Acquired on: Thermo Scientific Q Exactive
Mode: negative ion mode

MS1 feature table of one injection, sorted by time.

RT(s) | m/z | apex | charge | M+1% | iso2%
154 | 177.092 | 2.4e4 | - | - | -
154 | 267.196 | 2.4e4 | - | - | -
154 | 225.124 | 2.2e4 | - | - | -
154 | 505.051 | 2.1e4 | - | - | -
154 | 431.138 | 5.3e4 | - | - | -
154 | 309.207 | 3.3e4 | - | - | -
154 | 183.138 | 3.0e4 | - | - | -
154 | 711.446 | 3.0e4 | - | - | -
154 | 601.494 | 2.9e4 | - | - | -
154 | 241.144 | 2.0e4 | - | - | -
154 | 226.024 | 2.0e4 | - | - | -
155 | 697.290 | 9.1e4 | - | - | -
155 | 257.175 | 7.2e4 | - | - | -
155 | 655.420 | 6.5e4 | 1 | 46 | -
155 | 672.148 | 6.5e4 | 1 | 58 | -
155 | 669.530 | 6.2e4 | - | - | -
155 | 168.030 | 5.3e4 | - | - | -
155 | 230.024 | 4.3e4 | - | - | -
155 | 222.921 | 2.3e4 | - | - | -
155 | 237.080 | 1.9e4 | - | - | -
155 | 598.129 | 6.1e4 | 1 | 51 | 33
155 | 473.399 | 4.7e4 | - | - | -
155 | 198.954 | 3.9e4 | - | - | -
155 | 447.081 | 3.0e4 | - | - | -
155 | 614.506 | 2.7e4 | - | - | -
155 | 252.978 | 2.6e4 | - | - | -
155 | 669.174 | 2.0e4 | - | - | -
155 | 312.899 | 1.9e4 | - | - | -
155 | 267.054 | 1.9e4 | - | - | -
155 | 743.192 | 1.8e4 | - | - | -
155 | 600.492 | 1.2e5 | - | - | -
155 | 123.056 | 6.5e4 | - | - | -
155 | 238.939 | 4.8e4 | - | - | -
155 | 273.134 | 3.5e4 | - | - | -
155 | 311.099 | 2.8e4 | - | - | -
155 | 264.160 | 2.7e4 | - | - | -
155 | 252.160 | 1.7e4 | - | - | -
156 | 362.172 | 8.3e4 | - | - | -
156 | 257.154 | 3.6e4 | - | - | -
156 | 224.031 | 7.5e4 | - | - | -
156 | 671.547 | 5.0e4 | 1 | 47 | -
156 | 307.191 | 2.6e4 | - | - | -
156 | 681.295 | 2.4e4 | - | - | -
156 | 432.086 | 2.1e4 | - | - | -
156 | 187.133 | 2.0e4 | - | - | -
157 | 729.587 | 1.1e5 | - | - | -
157 | 657.557 | 1.0e5 | - | - | -
157 | 641.535 | 7.4e4 | - | - | -
157 | 613.504 | 6.2e4 | - | - | -
157 | 238.943 | 5.8e4 | - | - | -
157 | 333.207 | 3.7e4 | - | - | -
157 | 158.939 | 3.5e4 | - | - | -
157 | 587.415 | 2.3e4 | - | - | -
157 | 585.328 | 1.3e5 | 1 | 55 | 20
157 | 595.541 | 9.3e4 | - | - | -
157 | 194.082 | 4.9e4 | - | - | -
157 | 623.573 | 4.1e4 | - | - | -
157 | 390.239 | 4.1e4 | - | - | -
157 | 180.066 | 2.6e4 | - | - | -
157 | 698.320 | 2.6e4 | - | - | -
157 | 611.489 | 1.9e4 | - | - | -
157 | 156.963 | 1.7e4 | - | - | -
157 | 241.181 | 6.7e4 | - | - | -
157 | 431.086 | 6.3e4 | - | - | -
157 | 251.148 | 3.1e4 | - | - | -
157 | 113.926 | 2.9e4 | - | - | -
157 | 389.094 | 2.3e4 | - | - | -
157 | 129.019 | 2.1e4 | - | - | -
157 | 111.045 | 1.8e4 | - | - | -
158 | 637.173 | 7.8e4 | 1 | 26 | -
158 | 730.591 | 5.5e4 | - | - | -
158 | 97.040 | 3.8e4 | - | - | -
158 | 285.075 | 2.5e4 | - | - | -
158 | 136.999 | 2.2e4 | - | - | -
158 | 106.041 | 1.1e5 | - | - | -
158 | 600.107 | 4.6e4 | - | - | -
158 | 596.545 | 4.0e4 | - | - | -
158 | 673.525 | 3.1e4 | - | - | -
158 | 683.582 | 6.8e4 | - | - | -
158 | 96.977 | 4.7e4 | - | - | -
158 | 132.045 | 3.5e4 | - | - | -
158 | 825.143 | 2.9e4 | - | - | -
158 | 159.914 | 2.0e4 | - | - | -
159 | 343.169 | 1.1e5 | - | - | -
159 | 445.243 | 6.6e4 | - | - | -
159 | 676.105 | 4.2e4 | - | - | -
159 | 249.149 | 4.1e4 | - | - | -
159 | 750.124 | 3.9e4 | - | - | -
159 | 433.332 | 3.9e4 | - | - | -
159 | 143.991 | 3.6e4 | - | - | -
159 | 506.242 | 3.5e4 | - | - | -
159 | 824.142 | 3.1e4 | - | - | -
159 | 327.181 | 2.8e4 | - | - | -
159 | 265.180 | 1.1e5 | - | - | -
159 | 221.030 | 4.7e4 | - | - | -
159 | 155.035 | 3.5e4 | - | - | -
159 | 173.045 | 5.9e4 | - | - | -
159 | 526.089 | 5.3e4 | - | - | -
159 | 103.981 | 5.0e4 | - | - | -
159 | 141.092 | 4.9e4 | - | - | -
159 | 155.026 | 4.6e4 | - | - | -
159 | 503.422 | 4.5e4 | - | - | -
159 | 224.067 | 3.9e4 | - | - | -
159 | 94.004 | 3.3e4 | - | - | -
159 | 99.045 | 3.1e4 | - | - | -
160 | 284.083 | 1.1e5 | - | - | -
160 | 270.207 | 6.9e4 | - | - | -
160 | 120.020 | 5.5e4 | - | - | -
160 | 127.040 | 5.1e4 | - | - | -
160 | 191.057 | 5.1e4 | - | - | -
160 | 630.494 | 4.9e4 | - | - | -
160 | 199.061 | 4.7e4 | - | - | -
160 | 185.045 | 4.5e4 | - | - | -
160 | 159.102 | 4.4e4 | - | - | -
160 | 226.061 | 4.2e4 | - | - | -
160 | 308.001 | 4.2e4 | - | - | -
160 | 257.212 | 4.0e4 | - | - | -
160 | 195.905 | 3.5e4 | - | - | -
160 | 85.029 | 1.2e5 | - | - | -
160 | 219.175 | 1.0e5 | - | - | -
160 | 485.280 | 9.1e4 | - | - | -
160 | 92.021 | 8.6e4 | - | - | -
160 | 120.016 | 7.7e4 | - | - | -
160 | 524.110 | 7.2e4 | - | - | -
160 | 86.024 | 6.4e4 | - | - | -
160 | 587.452 | 6.4e4 | - | - | -
160 | 522.081 | 6.1e4 | - | - | -
160 | 373.061 | 5.2e4 | - | - | -
160 | 136.040 | 5.2e4 | - | - | -
160 | 90.009 | 5.1e4 | - | - | -
160 | 228.044 | 4.7e4 | - | - | -
160 | 180.041 | 4.4e4 | - | - | -
160 | 166.983 | 4.1e4 | - | - | -
160 | 113.035 | 4.1e4 | - | - | -
160 | 156.005 | 4.0e4 | - | - | -
160 | 169.050 | 3.8e4 | - | - | -
160 | 459.369 | 1.3e5 | - | - | -
160 | 225.007 | 1.2e5 | - | - | -
160 | 93.001 | 1.1e5 | - | - | -
160 | 388.098 | 9.7e4 | - | - | -
160 | 463.093 | 9.3e4 | - | - | -
160 | 227.165 | 9.1e4 | - | - | -
160 | 145.087 | 9.0e4 | - | - | -
160 | 250.981 | 8.9e4 | - | - | -
160 | 95.980 | 8.0e4 | - | - | -
160 | 200.049 | 7.9e4 | - | - | -
160 | 217.011 | 7.6e4 | - | - | -
160 | 239.177 | 7.0e4 | - | - | -
160 | 167.071 | 6.7e4 | - | - | -
160 | 448.362 | 6.5e4 | - | - | -
160 | 704.531 | 6.2e4 | - | - | -
160 | 234.149 | 5.9e4 | - | - | -
160 | 126.950 | 4.2e4 | - | - | -
160 | 357.014 | 3.4e4 | - | - | -
160 | 243.123 | 2.5e4 | - | - | -
161 | 433.064 | 1.2e5 | - | - | -
161 | 653.168 | 1.2e5 | - | - | -
161 | 224.165 | 8.0e4 | - | - | -
161 | 125.035 | 8.0e4 | - | - | -
161 | 185.081 | 7.9e4 | - | - | -
161 | 144.111 | 7.3e4 | - | - | -
161 | 133.991 | 7.3e4 | - | - | -
161 | 238.940 | 6.6e4 | - | - | -
161 | 206.009 | 6.1e4 | - | - | -
161 | 91.957 | 6.1e4 | - | - | -
161 | 603.474 | 6.0e4 | - | - | -
161 | 127.076 | 3.4e4 | - | - | -
161 | 180.037 | 3.3e4 | - | - | -
161 | 241.062 | 1.2e5 | - | - | -
161 | 136.991 | 1.2e5 | - | - | -
161 | 504.390 | 1.1e5 | - | - | -
161 | 199.133 | 1.1e5 | - | - | -
161 | 478.375 | 8.8e4 | - | - | -
161 | 201.076 | 7.6e4 | - | - | -
161 | 108.045 | 5.0e4 | - | - | -
161 | 116.921 | 1.2e5 | - | - | -
161 | 405.303 | 1.2e5 | - | - | -
161 | 671.267 | 1.2e5 | - | - | -
161 | 524.270 | 1.1e5 | - | - | -
161 | 119.947 | 9.9e4 | - | - | -
162 | 135.012 | 4.9e4 | - | - | -
170 | 256.107 | 1.3e5 | - | - | -
170 | 112.985 | 1.1e5 | - | - | -
171 | 242.103 | 6.7e4 | - | - | -
171 | 120.020 | 5.4e4 | - | - | -
173 | 183.102 | 5.8e4 | - | - | -
173 | 213.185 | 5.4e4 | - | - | -
173 | 116.920 | 1.2e5 | - | - | -
174 | 157.050 | 7.4e4 | - | - | -
174 | 191.057 | 5.8e4 | - | - | -
174 | 287.045 | 4.9e4 | - | - | -
174 | 117.928 | 1.3e5 | - | - | -
174 | 449.256 | 6.5e4 | - | - | -
174 | 184.069 | 6.2e4 | - | - | -
175 | 163.076 | 1.2e5 | - | - | -
175 | 345.263 | 6.2e4 | - | - | -
175 | 166.983 | 6.0e4 | - | - | -
175 | 185.118 | 1.2e5 | - | - | -
175 | 487.401 | 7.1e4 | - | - | -
175 | 326.996 | 1.3e5 | - | - | -
175 | 227.066 | 6.7e4 | - | - | -
176 | 421.333 | 9.3e4 | - | - | -
176 | 150.001 | 6.3e4 | - | - | -
176 | 422.313 | 1.2e5 | - | - | -
176 | 489.340 | 1.1e5 | - | - | -
176 | 154.062 | 1.1e5 | - | - | -
176 | 118.004 | 4.9e4 | - | - | -
177 | 379.261 | 1.2e5 | - | - | -
177 | 369.248 | 1.2e5 | - | - | -
177 | 240.063 | 4.6e4 | - | - | -
177 | 243.035 | 1.2e5 | - | - | -
177 | 365.024 | 1.2e5 | - | - | -
177 | 110.036 | 6.6e4 | - | - | -
177 | 149.060 | 5.2e4 | - | - | -
177 | 226.046 | 5.0e4 | - | - | -
177 | 447.294 | 1.2e5 | - | - | -
177 | 211.133 | 1.2e5 | - | - | -
177 | 266.078 | 1.2e5 | - | - | -
177 | 287.150 | 3.3e4 | - | - | -
177 | 248.034 | 1.3e5 | - | - | -
177 | 199.097 | 1.0e5 | - | - | -
177 | 449.311 | 8.0e4 | - | - | -
177 | 300.067 | 5.9e4 | - | - | -
177 | 256.039 | 5.3e4 | - | - | -
177 | 180.066 | 5.2e4 | - | - | -
177 | 88.004 | 3.1e4 | - | - | -
177 | 269.087 | 3.0e4 | - | - | -
178 | 489.212 | 1.1e5 | - | - | -
178 | 210.052 | 1.0e5 | - | - | -
178 | 337.215 | 1.0e5 | - | - | -
178 | 290.045 | 1.0e5 | - | - | -
178 | 250.144 | 1.0e5 | - | - | -
178 | 228.044 | 8.6e4 | - | - | -
178 | 343.211 | 6.1e4 | - | - | -
178 | 222.052 | 5.9e4 | - | - | -
178 | 375.201 | 4.6e4 | - | - | -
178 | 315.144 | 3.7e4 | - | - | -
178 | 125.035 | 1.2e5 | - | - | -
178 | 287.063 | 1.2e5 | - | - | -
178 | 241.108 | 1.1e5 | - | - | -
178 | 401.040 | 1.1e5 | - | - | -
178 | 265.147 | 9.7e4 | - | - | -
178 | 253.144 | 9.2e4 | - | - | -
178 | 272.034 | 5.4e4 | - | - | -
178 | 223.134 | 4.9e4 | - | - | -
178 | 283.079 | 4.6e4 | - | - | -
178 | 379.224 | 4.6e4 | - | - | -
178 | 309.043 | 4.1e4 | - | - | -
178 | 281.106 | 1.3e5 | - | - | -
178 | 118.041 | 1.3e5 | - | - | -
178 | 357.013 | 1.3e5 | - | - | -
178 | 488.090 | 1.3e5 | - | - | -
178 | 301.165 | 1.2e5 | - | - | -
178 | 305.055 | 9.4e4 | - | - | -
178 | 305.038 | 7.9e4 | - | - | -
178 | 253.039 | 5.4e4 | - | - | -
179 | 379.197 | 1.2e5 | - | - | -
179 | 358.993 | 1.2e5 | - | - | -
179 | 628.523 | 1.1e5 | - | - | -
179 | 187.097 | 1.1e5 | - | - | -
179 | 197.093 | 1.1e5 | - | - | -
179 | 285.206 | 1.1e5 | - | - | -
179 | 375.023 | 1.0e5 | - | - | -
179 | 435.293 | 1.0e5 | - | - | -
179 | 245.139 | 1.0e5 | - | - | -
179 | 515.101 | 9.8e4 | - | - | -
179 | 377.004 | 9.4e4 | - | - | -
179 | 243.159 | 9.2e4 | - | - | -
179 | 214.029 | 8.8e4 | - | - | -
179 | 256.366 | 8.4e4 | - | - | -
179 | 145.040 | 7.3e4 | - | - | -
179 | 398.102 | 7.1e4 | - | - | -
179 | 199.061 | 4.3e4 | - | - | -
179 | 172.106 | 3.9e4 | - | - | -
179 | 211.097 | 3.5e4 | - | - | -
179 | 228.204 | 1.3e5 | - | - | -
179 | 201.076 | 1.2e5 | - | - | -
179 | 259.118 | 1.2e5 | - | - | -
179 | 359.046 | 1.1e5 | - | - | -
179 | 226.007 | 1.1e5 | - | - | -
179 | 183.102 | 9.4e4 | - | - | -
179 | 186.077 | 8.8e4 | - | - | -
179 | 257.103 | 8.7e4 | - | - | -
179 | 353.012 | 8.1e4 | - | - | -
179 | 302.985 | 8.1e4 | - | - | -
179 | 227.129 | 7.5e4 | - | - | -
179 | 296.029 | 7.1e4 | - | - | -
179 | 311.149 | 7.0e4 | - | - | -
179 | 167.071 | 4.4e4 | - | - | -
179 | 141.055 | 4.1e4 | - | - | -
179 | 217.011 | 1.1e5 | - | - | -
179 | 136.891 | 9.4e4 | - | - | -
179 | 317.160 | 8.5e4 | - | - | -
179 | 111.045 | 8.0e4 | - | - | -
179 | 155.082 | 7.0e4 | - | - | -
179 | 197.081 | 6.4e4 | - | - | -
179 | 289.165 | 6.4e4 | - | - | -
179 | 145.087 | 6.3e4 | - | - | -
179 | 273.134 | 6.1e4 | - | - | -
179 | 201.113 | 5.8e4 | - | - | -
179 | 124.040 | 4.4e4 | - | - | -
179 | 219.087 | 3.8e4 | - | - | -
179 | 297.134 | 3.6e4 | - | - | -
179 | 137.060 | 2.9e4 | - | - | -
180 | 227.004 | 1.1e5 | - | - | -
180 | 136.991 | 1.1e5 | - | - | -
180 | 197.056 | 9.0e4 | - | - | -
180 | 136.040 | 7.7e4 | - | - | -
180 | 165.055 | 6.9e4 | - | - | -
180 | 150.056 | 6.8e4 | - | - | -
180 | 229.108 | 3.9e4 | - | - | -
180 | 231.123 | 3.0e4 | - | - | -
180 | 208.064 | 8.8e4 | - | - | -
180 | 74.961 | 8.2e4 | - | - | -
180 | 141.067 | 7.9e4 | - | - | -
180 | 380.032 | 7.5e4 | - | - | -
180 | 431.281 | 7.2e4 | - | - | -
180 | 217.108 | 7.0e4 | - | - | -
180 | 144.066 | 6.9e4 | - | - | -
180 | 404.013 | 6.4e4 | - | - | -
180 | 163.025 | 6.2e4 | - | - | -
180 | 181.050 | 5.7e4 | - | - | -
180 | 271.118 | 5.6e4 | - | - | -
180 | 312.298 | 5.6e4 | - | - | -
180 | 321.155 | 5.5e4 | - | - | -
180 | 100.985 | 5.4e4 | - | - | -
180 | 306.076 | 5.1e4 | - | - | -
180 | 96.969 | 1.2e5 | - | - | -
180 | 156.001 | 1.2e5 | - | - | -
180 | 92.025 | 1.0e5 | - | - | -
180 | 295.085 | 9.6e4 | - | - | -
180 | 156.005 | 9.0e4 | - | - | -
180 | 485.268 | 8.5e4 | - | - | -
180 | 209.934 | 7.8e4 | - | - | -
180 | 315.253 | 5.6e4 | - | - | -
180 | 169.050 | 5.1e4 | - | - | -
180 | 447.358 | 4.9e4 | - | - | -
180 | 275.149 | 4.4e4 | - | - | -
180 | 122.022 | 3.8e4 | - | - | -
181 | 252.978 | 1.2e5 | - | - | -
181 | 156.998 | 1.1e5 | - | - | -
181 | 128.035 | 9.0e4 | - | - | -
181 | 243.123 | 7.8e4 | - | - | -
181 | 268.130 | 7.4e4 | - | - | -
181 | 281.248 | 6.5e4 | - | - | -
181 | 148.040 | 4.8e4 | - | - | -
181 | 449.256 | 4.3e4 | - | - | -
181 | 149.000 | 1.1e5 | - | - | -
181 | 157.050 | 1.1e5 | - | - | -
181 | 255.098 | 9.9e4 | - | - | -
181 | 131.071 | 7.6e4 | - | - | -
181 | 108.045 | 7.4e4 | - | - | -
181 | 203.092 | 6.2e4 | - | - | -
181 | 283.107 | 5.2e4 | - | - | -
181 | 74.032 | 4.7e4 | - | - | -
181 | 331.126 | 3.9e4 | - | - | -
181 | 116.934 | 3.3e4 | - | - | -
181 | 194.905 | 1.1e5 | - | - | -
181 | 170.082 | 9.4e4 | - | - | -
181 | 656.554 | 7.2e4 | - | - | -
181 | 231.087 | 6.5e4 | - | - | -
181 | 236.953 | 6.4e4 | - | - | -
181 | 117.019 | 5.9e4 | - | - | -
181 | 168.066 | 5.5e4 | - | - | -
181 | 77.969 | 4.6e4 | - | - | -
181 | 213.076 | 4.5e4 | - | - | -
181 | 153.055 | 4.4e4 | - | - | -
181 | 107.017 | 3.9e4 | - | - | -
181 | 227.092 | 3.7e4 | - | - | -
182 | 512.288 | 1.2e5 | - | - | -
182 | 149.024 | 7.0e4 | - | - | -
182 | 114.936 | 6.5e4 | - | - | -
182 | 113.024 | 6.5e4 | - | - | -
182 | 425.122 | 6.2e4 | - | - | -
182 | 189.076 | 5.1e4 | - | - | -
182 | 327.086 | 4.8e4 | - | - | -
182 | 151.051 | 4.4e4 | - | - | -
182 | 195.066 | 3.9e4 | - | - | -
182 | 96.028 | 3.6e4 | - | - | -
182 | 84.009 | 3.5e4 | - | - | -
182 | 152.035 | 1.2e5 | - | - | -
182 | 137.024 | 1.2e5 | - | - | -
182 | 162.960 | 1.0e5 | - | - | -
182 | 286.911 | 9.3e4 | - | - | -
182 | 150.001 | 8.9e4 | - | - | -
182 | 101.006 | 6.4e4 | - | - | -
182 | 540.320 | 5.2e4 | - | - | -
182 | 142.050 | 4.5e4 | - | - | -
182 | 126.056 | 4.4e4 | - | - | -
182 | 93.046 | 4.3e4 | - | - | -
182 | 110.036 | 4.2e4 | - | - | -
182 | 167.119 | 3.8e4 | - | - | -
182 | 137.027 | 7.5e4 | - | - | -
182 | 103.040 | 7.3e4 | - | - | -
182 | 187.061 | 6.1e4 | - | - | -
182 | 227.086 | 6.0e4 | - | - | -
182 | 103.003 | 5.8e4 | - | - | -
182 | 313.930 | 5.3e4 | - | - | -
182 | 141.092 | 4.8e4 | - | - | -
182 | 172.097 | 4.7e4 | - | - | -
